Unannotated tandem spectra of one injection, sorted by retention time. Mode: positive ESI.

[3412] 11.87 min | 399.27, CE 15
91.06 (16), 101.10 (43), 125.01 (18), 138.82 (13), 143.39 (24), 146.08 (39), 166.10 (14), 172.01 (41), 185.14 (20), 199.08 (35), 204.19 (100), 205.13 (17), 213.06 (14), 228.88 (14), 240.08 (22), 242.02 (43), 244.07 (47), 269.14 (28), 271.16 (23), 277.42 (43), 284.93 (18), 296.31 (27), 297.97 (14), 299.17 (22), 327.10 (22), 329.11 (14), 382.42 (22), 399.27 (27)

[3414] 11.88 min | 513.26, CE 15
85.07 (11), 98.99 (11), 99.06 (14), 107.74 (4), 124.08 (6), 125.07 (5), 159.07 (6), 179.15 (7), 184.10 (7), 217.67 (4), 219.30 (4), 239.68 (7), 243.12 (11), 249.87 (27), 261.14 (53), 262.14 (4), 263.13 (4), 265.27 (5), 267.91 (4), 301.86 (4), 332.46 (6), 359.12 (5), 367.70 (6), 397.26 (8), 415.28 (100), 416.28 (33), 417.28 (11), 513.26 (14)

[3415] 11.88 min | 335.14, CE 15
73.26 (19), 76.66 (22), 77.55 (14), 100.31 (100), 103.59 (87), 128.05 (12), 137.00 (12), 137.98 (24), 162.05 (22), 163.08 (17), 163.99 (18), 164.87 (15), 172.33 (25), 178.09 (24), 190.92 (38), 193.34 (15), 210.98 (14), 223.23 (12), 235.22 (19), 238.01 (18), 279.11 (28), 293.06 (19), 302.34 (18), 314.42 (26), 317.08 (14), 329.15 (30), 335.14 (29), 335.17 (17)

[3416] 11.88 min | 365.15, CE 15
81.07 (5), 105.08 (7), 122.11 (9), 128.07 (7), 139.12 (12), 140.19 (5), 145.11 (6), 160.78 (6), 162.15 (7), 164.12 (6), 173.11 (10), 202.18 (7), 217.05 (7), 223.38 (17), 229.04 (7), 253.10 (4), 254.12 (4), 263.14 (10), 269.08 (5), 272.02 (7), 287.29 (7), 295.14 (5), 311.18 (13), 323.17 (4), 324.47 (4), 365.15 (100), 365.27 (4), 365.43 (6)

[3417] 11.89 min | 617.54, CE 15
91.06 (4), 121.11 (4), 131.09 (3), 145.11 (4), 163.12 (4), 165.14 (4), 187.16 (4), 196.98 (4), 205.20 (3), 243.19 (4), 246.29 (18), 250.27 (3), 251.14 (7), 254.94 (3), 264.28 (35), 265.29 (3), 282.29 (4), 296.18 (4), 315.24 (3), 354.39 (4), 357.22 (7), 359.34 (3), 441.39 (3), 525.50 (4), 575.14 (5), 599.54 (5), 617.48 (3), 617.54 (100)

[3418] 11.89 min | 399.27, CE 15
57.07 (46), 83.09 (30), 93.04 (22), 98.99 (30), 100.99 (34), 130.21 (28), 134.44 (96), 145.11 (28), 149.82 (24), 171.05 (20), 184.08 (27), 201.13 (24), 205.60 (26), 248.01 (32), 253.05 (77), 264.28 (80), 275.26 (54), 283.28 (100), 299.17 (91), 313.68 (20), 328.20 (27), 346.95 (31), 353.46 (49), 381.28 (53), 399.19 (22)

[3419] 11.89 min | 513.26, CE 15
99.06 (12), 99.10 (3), 113.07 (3), 114.10 (4), 115.05 (6), 132.06 (5), 141.07 (5), 159.07 (5), 175.06 (5), 175.06 (3), 183.05 (3), 184.10 (10), 215.15 (4), 243.13 (10), 244.13 (3), 261.14 (55), 261.25 (3), 262.14 (10), 344.08 (3), 359.12 (7), 378.06 (3), 415.28 (100), 416.28 (21), 417.27 (6), 513.26 (3)

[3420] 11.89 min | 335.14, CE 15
91.06 (24), 95.09 (13), 118.88 (11), 121.11 (11), 128.02 (30), 129.07 (13), 137.98 (34), 144.87 (26), 147.12 (18), 159.11 (19), 171.10 (18), 253.12 (37), 268.02 (23), 270.70 (13), 274.81 (22), 279.11 (15), 289.30 (12), 335.14 (100)

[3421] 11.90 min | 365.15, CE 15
67.06 (8), 91.06 (9), 117.08 (8), 119.09 (8), 122.98 (7), 143.05 (6), 147.28 (8), 163.16 (11), 169.11 (6), 171.00 (8), 179.57 (99), 186.01 (9), 189.17 (6), 194.15 (7), 213.84 (8), 232.25 (8), 243.11 (8), 254.12 (5), 263.18 (5), 287.29 (6), 312.22 (8), 318.25 (7), 319.21 (5), 321.20 (6), 326.15 (5), 341.06 (6), 365.15 (100), 365.28 (19)

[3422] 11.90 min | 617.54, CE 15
82.07 (4), 121.11 (4), 131.09 (4), 132.06 (4), 147.12 (4), 159.12 (5), 191.19 (4), 195.12 (75), 243.22 (4), 250.27 (4), 251.14 (7), 264.28 (31), 265.28 (6), 282.29 (6), 293.26 (4), 299.25 (4), 303.29 (7), 318.26 (4), 328.31 (4), 381.37 (5), 423.38 (5), 503.09 (7), 505.45 (4), 543.50 (5), 599.52 (12), 599.53 (4), 602.64 (7), 617.54 (100)

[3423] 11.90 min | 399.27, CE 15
70.62 (13), 77.04 (7), 80.98 (8), 83.09 (10), 91.99 (29), 98.99 (18), 101.81 (6), 121.27 (8), 135.07 (14), 153.07 (7), 153.10 (8), 156.00 (7), 156.91 (7), 184.88 (11), 194.00 (9), 199.09 (14), 205.04 (15), 234.97 (100), 243.10 (13), 259.86 (14), 283.15 (27), 283.26 (8), 293.42 (7), 299.18 (8), 323.24 (12), 376.33 (32), 399.15 (10), 399.32 (7)

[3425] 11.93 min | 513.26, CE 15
71.69 (13), 72.05 (5), 98.47 (4), 98.99 (4), 132.05 (8), 132.88 (4), 142.09 (11), 159.07 (15), 159.31 (5), 167.45 (5), 171.15 (11), 184.10 (5), 198.84 (4), 208.77 (4), 226.29 (5), 243.13 (8), 261.14 (40), 262.14 (10), 264.14 (4), 291.65 (4), 343.71 (4), 359.12 (5), 373.69 (4), 415.28 (100), 416.28 (29), 422.76 (9), 457.57 (5), 513.26 (7)

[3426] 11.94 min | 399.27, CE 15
86.10 (14), 98.99 (15), 101.10 (8), 111.60 (7), 122.61 (9), 161.10 (13), 184.08 (8), 199.08 (31), 211.16 (10), 214.11 (20), 223.83 (78), 250.31 (100), 255.15 (9), 264.28 (9), 275.80 (9), 283.06 (12), 283.27 (22), 300.21 (67), 305.12 (8), 305.26 (11), 312.97 (18), 330.82 (34), 346.15 (11), 357.32 (35), 376.81 (10), 378.57 (7), 381.16 (15), 396.38 (10)

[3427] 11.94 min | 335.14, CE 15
81.08 (19), 90.26 (100), 118.88 (13), 123.00 (14), 133.11 (16), 133.95 (13), 150.97 (15), 155.01 (13), 159.12 (27), 162.07 (22), 163.10 (11), 167.89 (12), 191.00 (13), 219.01 (13), 219.09 (12), 234.98 (57), 238.06 (10), 251.80 (13), 262.87 (26), 266.18 (28), 275.14 (14), 277.85 (14), 281.06 (18), 302.30 (15), 315.94 (15), 331.16 (25), 335.14 (77), 335.21 (14)

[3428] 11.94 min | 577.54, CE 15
69.07 (4), 79.06 (4), 81.07 (7), 95.09 (5), 97.10 (3), 98.11 (8), 108.88 (5), 121.07 (5), 123.12 (7), 124.04 (3), 133.11 (3), 135.12 (5), 140.12 (4), 156.01 (24), 159.09 (4), 199.93 (3), 266.27 (8), 287.79 (3), 337.20 (6), 357.57 (3), 357.92 (6), 425.29 (3), 456.04 (3), 483.22 (3), 577.23 (8), 577.38 (3), 577.45 (6), 577.54 (100)

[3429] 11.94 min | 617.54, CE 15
79.06 (5), 110.11 (4), 119.09 (6), 163.15 (4), 189.17 (5), 197.14 (4), 203.19 (5), 213.18 (10), 250.26 (5), 252.28 (10), 264.28 (69), 265.28 (5), 270.11 (4), 277.23 (4), 282.28 (4), 335.27 (5), 340.89 (5), 354.39 (10), 362.24 (6), 415.38 (5), 507.47 (6), 527.54 (5), 535.07 (7), 588.64 (4), 599.53 (12), 601.52 (5), 606.75 (7), 617.54 (100)

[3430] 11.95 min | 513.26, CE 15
99.06 (7), 102.05 (4), 114.04 (6), 132.05 (8), 141.07 (7), 142.08 (4), 142.09 (12), 159.07 (4), 175.17 (4), 183.05 (5), 184.11 (9), 185.11 (4), 215.15 (6), 243.13 (9), 244.13 (4), 256.20 (7), 259.81 (6), 261.14 (59), 262.14 (12), 263.13 (5), 283.28 (4), 359.12 (11), 415.28 (100), 416.28 (30), 417.29 (5), 471.38 (9), 513.26 (6), 513.30 (6)

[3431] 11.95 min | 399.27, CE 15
98.99 (20), 100.97 (24), 101.10 (20), 101.10 (47), 112.97 (15), 121.11 (16), 122.55 (17), 122.89 (35), 124.12 (21), 124.78 (76), 143.02 (42), 150.98 (24), 195.82 (33), 199.04 (20), 199.08 (100), 265.29 (58), 279.13 (38), 283.28 (51), 295.42 (16), 299.17 (44), 299.80 (35), 309.29 (40), 311.31 (74), 312.88 (16), 326.18 (21), 327.09 (16), 382.42 (39), 385.15 (21)

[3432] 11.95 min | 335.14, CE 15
91.06 (9), 93.08 (7), 105.07 (9), 109.11 (11), 120.87 (5), 135.12 (6), 137.00 (6), 146.11 (10), 151.08 (14), 152.01 (10), 164.16 (15), 168.00 (20), 197.01 (12), 227.06 (5), 253.11 (9), 254.39 (5), 292.14 (11), 297.24 (11), 321.26 (7), 335.14 (100)

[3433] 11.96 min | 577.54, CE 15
67.06 (13), 94.08 (4), 95.09 (6), 95.09 (4), 96.10 (3), 107.09 (3), 119.00 (3), 125.10 (3), 149.14 (8), 166.10 (3), 178.08 (4), 184.08 (3), 223.09 (5), 265.08 (5), 265.26 (10), 266.27 (3), 311.31 (6), 355.09 (4), 395.18 (4), 442.70 (4), 443.24 (5), 457.29 (5), 504.50 (7), 577.20 (5), 577.29 (5), 577.45 (7), 577.51 (3), 577.54 (100)

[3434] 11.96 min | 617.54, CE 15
67.06 (4), 107.09 (13), 121.11 (4), 123.12 (6), 133.11 (9), 135.08 (5), 147.13 (5), 170.10 (4), 171.13 (10), 219.22 (6), 250.26 (15), 251.14 (10), 264.28 (74), 282.29 (14), 287.22 (5), 308.13 (4), 311.89 (4), 354.39 (5), 356.46 (6), 433.39 (4), 481.09 (5), 519.83 (19), 525.49 (6), 527.49 (4), 544.50 (7), 580.02 (4), 600.53 (7), 617.54 (100)

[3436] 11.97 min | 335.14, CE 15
51.09 (24), 52.17 (25), 53.95 (25), 74.13 (37), 88.96 (41), 92.84 (30), 109.10 (24), 120.52 (24), 121.11 (27), 133.22 (25), 140.98 (26), 150.12 (34), 153.70 (29), 163.31 (25), 166.14 (24), 172.25 (34), 181.80 (51), 195.09 (53), 225.28 (25), 241.05 (48), 260.19 (26), 268.25 (29), 281.62 (24), 286.70 (25), 287.73 (27), 307.99 (56), 330.11 (25), 335.14 (100)

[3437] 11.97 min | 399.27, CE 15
68.20 (46), 98.99 (98), 125.00 (100), 143.02 (43), 145.07 (73), 157.69 (42), 184.08 (96), 187.41 (58), 198.10 (49), 199.08 (48), 203.57 (52), 205.13 (91), 230.28 (54), 242.97 (85), 243.11 (52), 258.43 (100), 264.28 (88), 271.17 (37), 273.50 (40), 279.00 (75), 284.28 (66), 297.24 (97), 298.85 (61), 300.64 (43), 301.18 (64), 339.71 (45), 367.67 (52), 382.42 (54)

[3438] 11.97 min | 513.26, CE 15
79.06 (3), 91.06 (4), 114.04 (4), 132.05 (4), 141.07 (4), 144.59 (3), 159.07 (4), 175.06 (9), 183.05 (5), 184.11 (6), 243.13 (8), 261.14 (53), 262.14 (3), 262.14 (9), 359.12 (4), 415.28 (100), 416.28 (35), 417.28 (6), 449.89 (3), 453.51 (4), 476.92 (5)

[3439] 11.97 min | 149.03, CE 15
62.51 (46), 63.48 (40), 65.04 (20), 69.32 (20), 69.69 (100), 82.70 (18), 111.08 (27), 119.09 (67), 121.03 (19), 135.11 (38)

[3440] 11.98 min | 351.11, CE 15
93.04 (19), 98.99 (32), 103.26 (15), 105.18 (23), 116.98 (38), 156.89 (41), 191.05 (28), 191.32 (100), 209.00 (22), 213.03 (17), 220.09 (14), 224.14 (36), 225.10 (18), 258.89 (13), 267.01 (16), 281.13 (17), 305.26 (39), 310.05 (15), 318.13 (21), 318.16 (30), 331.98 (24), 351.26 (16)

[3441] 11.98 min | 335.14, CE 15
69.07 (8), 91.06 (7), 105.08 (27), 109.11 (6), 120.07 (9), 121.11 (15), 129.24 (20), 135.98 (14), 136.87 (8), 137.91 (8), 149.10 (9), 159.00 (11), 162.10 (6), 173.13 (6), 175.09 (18), 182.85 (9), 183.01 (8), 192.10 (7), 197.11 (8), 202.44 (5), 209.16 (6), 213.12 (7), 222.95 (10), 249.13 (6), 252.85 (6), 276.11 (8), 335.14 (100), 335.23 (6)

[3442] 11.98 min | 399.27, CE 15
55.06 (5), 60.90 (4), 61.25 (100), 61.29 (3), 81.07 (4), 136.00 (4), 184.08 (7), 186.94 (6), 211.09 (6), 225.17 (4), 234.98 (4), 283.28 (6), 311.31 (3), 359.29 (3), 382.42 (4)

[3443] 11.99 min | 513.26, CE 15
99.06 (8), 114.04 (6), 142.09 (12), 159.07 (7), 164.07 (4), 184.11 (12), 243.12 (4), 245.13 (7), 261.14 (85), 263.14 (5), 359.12 (5), 360.12 (6), 401.38 (3), 415.28 (100), 416.28 (20), 417.28 (10), 421.25 (3)

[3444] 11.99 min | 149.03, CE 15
65.04 (14), 80.05 (21), 107.06 (12), 110.08 (10), 133.99 (9), 149.03 (100)

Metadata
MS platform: Waters SYNAPT G2-S
